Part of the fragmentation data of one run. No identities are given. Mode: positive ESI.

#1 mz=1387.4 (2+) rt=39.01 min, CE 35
452.6,"855"
587.4,"529"
1264.6,"566"
1350.5,"1000"
1358.6,"710"

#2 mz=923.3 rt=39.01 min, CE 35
303.0,"391"
304.1,"509"
305.1,"440"
306.1,"193"
307.0,"65"
466.4,"66"
467.2,"141"
467.9,"152"
469.0,"111"
758.6,"193"
759.3,"140"
760.2,"426"
761.2,"1000"
905.4,"54"

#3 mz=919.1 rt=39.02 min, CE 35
303.0,"666"
465.1,"233"
757.0,"1000"

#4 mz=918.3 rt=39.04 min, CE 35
302.2,"385"
464.2,"78"
534.1,"112"
756.2,"1000"

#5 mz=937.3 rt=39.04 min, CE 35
465.0,"132"
727.5,"189"
748.2,"167"
757.4,"169"
774.3,"442"
775.3,"1000"
853.4,"147"
866.5,"312"
870.5,"151"
876.3,"165"
893.3,"148"
894.0,"154"
917.9,"273"
918.9,"389"

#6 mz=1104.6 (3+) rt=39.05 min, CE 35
841.3,"103"
881.1,"679"
1041.6,"1000"
1042.4,"59"
1235.7,"834"
1236.6,"56"
1271.4,"150"
1328.4,"102"
1392.9,"414"
1442.2,"180"
1442.8,"63"
1477.9,"114"
1532.4,"70"
1550.7,"119"

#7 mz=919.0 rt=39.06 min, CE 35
303.0,"678"
465.0,"226"
757.0,"1000"

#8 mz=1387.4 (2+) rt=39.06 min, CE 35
726.5,"218"
772.3,"375"
916.4,"584"
934.1,"1000"
1068.8,"242"
1096.3,"385"
1164.5,"264"
1166.4,"124"
1185.2,"362"
1188.5,"144"
1208.5,"127"
1220.5,"307"
1226.4,"242"
1334.5,"139"

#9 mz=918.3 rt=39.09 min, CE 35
302.1,"670"
314.1,"45"
446.0,"91"
464.3,"78"
756.2,"1000"
789.1,"50"

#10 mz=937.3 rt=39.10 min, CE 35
304.1,"388"
608.2,"273"
773.8,"351"
775.4,"832"
820.7,"289"
847.2,"456"
848.4,"316"
866.5,"1000"
898.9,"482"
901.0,"438"
903.8,"497"
918.4,"487"
919.2,"566"
924.8,"793"

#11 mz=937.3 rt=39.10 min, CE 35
579.4,"255"
610.4,"250"
618.6,"127"
776.2,"181"
796.3,"132"
805.6,"190"
857.4,"1000"
866.5,"234"
867.6,"197"
892.4,"158"
897.6,"141"
913.4,"304"
919.3,"274"
920.2,"468"

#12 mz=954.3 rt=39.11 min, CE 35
337.1,"436"
338.1,"378"
473.4,"123"
499.2,"171"
500.0,"116"
744.4,"135"
745.2,"116"
761.8,"223"
791.2,"304"
792.0,"1000"
892.6,"171"
919.2,"123"
935.3,"125"
936.5,"307"

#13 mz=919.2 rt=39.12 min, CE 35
303.0,"702"
304.1,"92"
465.0,"241"
757.1,"1000"
758.2,"262"

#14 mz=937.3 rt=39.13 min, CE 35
579.5,"402"
628.6,"261"
757.0,"889"
767.7,"245"
774.8,"1000"
775.4,"528"
777.3,"410"
790.1,"240"
822.0,"376"
866.6,"338"
875.7,"735"
893.7,"363"
919.5,"448"
926.7,"671"

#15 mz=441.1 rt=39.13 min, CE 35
186.1,"198"
199.2,"323"
242.2,"269"
314.2,"929"
315.2,"463"
324.4,"389"
367.9,"313"
395.3,"337"
396.2,"280"
397.2,"317"
410.2,"159"
413.2,"357"
422.5,"418"
423.3,"1000"

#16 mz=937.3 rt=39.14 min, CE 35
393.2,"247"
474.3,"269"
579.4,"281"
775.6,"565"
776.4,"412"
791.6,"240"
820.4,"253"
857.0,"1000"
857.7,"513"
866.4,"650"
916.1,"249"
918.9,"684"
919.7,"222"
926.6,"302"

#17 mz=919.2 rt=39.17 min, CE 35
302.1,"94"
303.0,"759"
464.3,"66"
465.1,"236"
756.4,"305"
757.1,"1000"

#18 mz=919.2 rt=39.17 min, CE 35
302.4,"70"
303.0,"657"
304.1,"115"
465.0,"259"
466.1,"55"
757.0,"1000"
758.1,"381"

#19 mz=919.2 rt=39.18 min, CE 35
302.4,"47"
303.1,"620"
304.1,"391"
305.0,"76"
465.1,"171"
466.0,"161"
467.2,"46"
757.1,"231"
758.1,"1000"
759.1,"434"

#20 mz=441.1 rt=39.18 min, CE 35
186.2,"55"
198.1,"77"
242.2,"92"
270.1,"112"
271.1,"57"
314.3,"325"
315.2,"241"
369.4,"138"
397.5,"195"
412.2,"71"
413.3,"78"
422.2,"230"
423.2,"1000"
429.4,"75"

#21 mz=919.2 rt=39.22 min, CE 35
302.1,"133"
303.0,"729"
464.3,"71"
465.1,"226"
756.3,"325"
757.1,"1000"

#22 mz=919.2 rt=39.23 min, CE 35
303.0,"651"
304.1,"65"
465.0,"230"
757.1,"1000"
758.2,"258"

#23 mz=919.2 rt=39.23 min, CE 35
302.2,"58"
303.1,"619"
304.0,"367"
305.1,"96"
465.0,"180"
466.0,"158"
467.1,"53"
757.1,"216"
758.1,"1000"
759.1,"461"

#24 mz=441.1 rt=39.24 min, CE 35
198.1,"59"
242.2,"59"
270.2,"92"
314.2,"371"
315.2,"173"
368.2,"42"
396.4,"57"
397.3,"54"
413.3,"43"
422.4,"228"
423.2,"1000"

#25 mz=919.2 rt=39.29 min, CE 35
302.1,"165"
303.1,"688"
464.2,"87"
465.2,"215"
756.3,"410"
757.1,"1000"

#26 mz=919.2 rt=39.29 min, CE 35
302.3,"47"
303.1,"535"
304.1,"284"
305.1,"71"
465.1,"147"
466.1,"147"
467.1,"44"
757.1,"212"
758.1,"1000"
759.1,"374"

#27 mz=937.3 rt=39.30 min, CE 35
303.1,"214"
597.2,"235"
614.2,"281"
700.1,"333"
711.4,"244"
758.2,"184"
775.0,"199"
776.3,"770"
832.9,"207"
857.5,"523"
887.9,"1000"
900.8,"408"
913.7,"647"
919.2,"624"

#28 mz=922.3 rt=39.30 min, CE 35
302.2,"54"
303.1,"512"
304.1,"454"
305.1,"343"
306.0,"87"
465.0,"107"
466.1,"140"
467.1,"188"
468.1,"109"
757.0,"61"
758.1,"302"
759.1,"649"
760.1,"1000"

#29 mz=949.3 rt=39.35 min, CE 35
303.0,"778"
464.5,"64"
465.2,"262"
786.4,"68"
787.1,"1000"

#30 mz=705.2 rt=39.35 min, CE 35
321.1,"933"
484.2,"171"
497.0,"94"
512.0,"233"
513.1,"1000"
604.9,"91"
614.4,"186"
616.9,"120"
623.5,"401"
634.1,"142"
687.0,"538"
687.7,"123"
688.5,"103"
695.4,"135"

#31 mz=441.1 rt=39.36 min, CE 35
264.1,"155"
280.3,"130"
301.9,"51"
314.1,"59"
315.2,"78"
369.0,"58"
393.1,"100"
397.4,"127"
398.3,"99"
410.4,"76"
423.5,"282"
424.2,"1000"
432.5,"66"
433.4,"96"

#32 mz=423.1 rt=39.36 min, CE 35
139.0,"102"
144.9,"62"
162.9,"778"
243.0,"1000"
291.0,"75"
319.1,"942"
379.1,"46"

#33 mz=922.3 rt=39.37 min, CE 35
302.2,"63"
303.1,"459"
304.1,"471"
305.0,"275"
306.1,"61"
465.0,"119"
466.1,"133"
467.1,"123"
468.1,"48"
757.2,"80"
758.1,"311"
759.1,"692"
760.1,"1000"

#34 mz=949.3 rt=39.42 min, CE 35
303.0,"645"
465.0,"242"
787.1,"1000"

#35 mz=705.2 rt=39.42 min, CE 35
321.1,"1000"
396.9,"78"
484.1,"109"
512.1,"374"
513.1,"826"
542.4,"60"
608.2,"94"
623.1,"112"
624.3,"50"
664.3,"69"
680.3,"49"
686.3,"106"
687.4,"310"
688.8,"59"

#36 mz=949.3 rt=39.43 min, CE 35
303.0,"759"
304.1,"134"
465.0,"270"
466.1,"65"
787.1,"1000"
788.1,"470"

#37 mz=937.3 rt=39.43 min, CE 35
499.2,"284"
625.4,"472"
645.2,"814"
677.4,"945"
731.1,"284"
775.3,"408"
803.2,"730"
816.7,"375"
857.7,"534"
872.1,"1000"
891.3,"898"
894.4,"423"
920.6,"669"
921.4,"961"

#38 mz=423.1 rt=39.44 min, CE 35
138.9,"102"
144.9,"57"
162.9,"826"
243.0,"1000"
291.0,"66"
319.2,"1000"
379.1,"44"

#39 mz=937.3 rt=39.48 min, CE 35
319.2,"726"
727.1,"411"
752.5,"569"
773.5,"247"
817.7,"1000"
919.3,"319"

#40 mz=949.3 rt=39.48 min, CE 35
303.0,"711"
465.0,"236"
787.0,"1000"

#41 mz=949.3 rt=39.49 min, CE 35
303.1,"800"
304.1,"136"
465.1,"271"
466.0,"74"
787.1,"1000"
788.1,"493"

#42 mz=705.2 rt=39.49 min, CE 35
293.2,"60"
321.1,"1000"
484.1,"160"
511.9,"230"
513.1,"786"
531.0,"48"
543.2,"66"
575.0,"46"
607.1,"51"
608.7,"74"
623.2,"44"
659.8,"51"
686.2,"189"
687.2,"235"

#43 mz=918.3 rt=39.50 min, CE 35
302.0,"591"
464.1,"225"
756.1,"1000"

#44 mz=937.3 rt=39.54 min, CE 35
464.5,"232"
482.1,"239"
527.3,"243"
610.2,"155"
663.4,"203"
709.2,"238"
772.3,"252"
775.4,"1000"
786.3,"388"
918.4,"265"

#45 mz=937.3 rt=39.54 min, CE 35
303.3,"274"
368.3,"247"
498.5,"306"
645.0,"227"
747.4,"385"
759.2,"446"
776.6,"471"
811.6,"264"
833.0,"397"
837.3,"263"
894.3,"341"
919.3,"244"
920.6,"1000"
921.3,"603"

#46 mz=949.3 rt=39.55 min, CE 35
303.0,"971"
304.1,"233"
465.1,"318"
466.1,"109"
787.1,"1000"
788.1,"748"

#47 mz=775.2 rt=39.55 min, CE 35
249.1,"115"
293.1,"190"
295.1,"95"
303.2,"238"
304.1,"175"
323.1,"1000"
483.0,"144"
612.1,"107"
613.1,"98"
629.0,"345"
727.1,"143"
739.1,"109"
756.4,"156"
757.0,"322"

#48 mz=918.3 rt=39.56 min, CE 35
302.0,"644"
464.1,"321"
756.2,"1000"

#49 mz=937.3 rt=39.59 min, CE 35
377.1,"186"
610.5,"673"
644.5,"567"
664.5,"174"
690.3,"162"
711.0,"636"
745.3,"424"
757.4,"389"
773.2,"300"
775.5,"656"
861.5,"312"
891.5,"139"
915.4,"1000"
919.4,"958"

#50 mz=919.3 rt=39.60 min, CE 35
303.0,"708"
304.2,"71"
465.0,"238"
757.1,"1000"
758.1,"214"

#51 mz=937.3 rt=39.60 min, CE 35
413.3,"338"
481.4,"838"
496.4,"452"
508.4,"451"
561.8,"251"
571.8,"744"
595.2,"251"
621.8,"578"
759.2,"521"
777.3,"1000"
868.0,"325"
920.7,"273"
921.3,"427"
924.6,"500"

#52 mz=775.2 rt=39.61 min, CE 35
293.1,"149"
303.0,"299"
304.2,"216"
321.1,"129"
323.0,"1000"
465.1,"128"
466.9,"256"
483.1,"316"
611.0,"140"
612.3,"197"
613.1,"188"
629.0,"162"
739.2,"101"
757.2,"587"

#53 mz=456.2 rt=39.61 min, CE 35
165.0,"63"
218.1,"120"
222.0,"1000"
239.1,"44"
293.2,"126"
310.2,"235"
336.1,"44"
438.2,"77"
439.2,"165"

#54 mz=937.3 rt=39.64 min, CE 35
302.9,"158"
467.0,"152"
553.3,"298"
646.2,"187"
707.3,"212"
745.1,"152"
776.1,"1000"
780.6,"141"
862.7,"425"
881.3,"207"
905.7,"187"
912.1,"545"
919.2,"326"
920.3,"460"

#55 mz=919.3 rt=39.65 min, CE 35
302.2,"49"
303.1,"613"
465.1,"205"
757.0,"1000"

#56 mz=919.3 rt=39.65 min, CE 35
303.0,"757"
304.1,"96"
465.1,"262"
466.1,"43"
757.1,"1000"
758.1,"290"

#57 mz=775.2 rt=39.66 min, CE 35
277.0,"110"
293.0,"146"
304.1,"116"
321.2,"119"
323.1,"1000"
465.0,"130"
466.3,"93"
483.1,"248"
557.3,"106"
595.0,"148"
612.2,"207"
612.9,"229"
628.9,"305"
756.9,"530"

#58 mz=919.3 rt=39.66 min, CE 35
303.0,"589"
304.1,"345"
305.1,"67"
465.0,"167"
466.1,"157"
757.1,"194"
758.1,"1000"
759.1,"375"

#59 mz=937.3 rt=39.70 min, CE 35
303.1,"457"
611.3,"509"
776.1,"1000"
789.3,"310"
803.2,"291"
845.6,"365"
857.3,"262"
893.5,"317"
898.3,"472"
909.2,"404"
913.3,"250"
917.2,"282"
919.2,"307"
920.4,"571"

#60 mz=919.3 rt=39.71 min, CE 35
302.3,"45"
303.0,"617"
465.1,"204"
757.1,"1000"

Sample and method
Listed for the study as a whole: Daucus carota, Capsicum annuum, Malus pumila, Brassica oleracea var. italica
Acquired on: LTQ-FT (Thermo Fisher Scientific)
Run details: tissue: fruit; organism: Solanum melongena; isolate: KDRI2022_SE62_KP006
Title: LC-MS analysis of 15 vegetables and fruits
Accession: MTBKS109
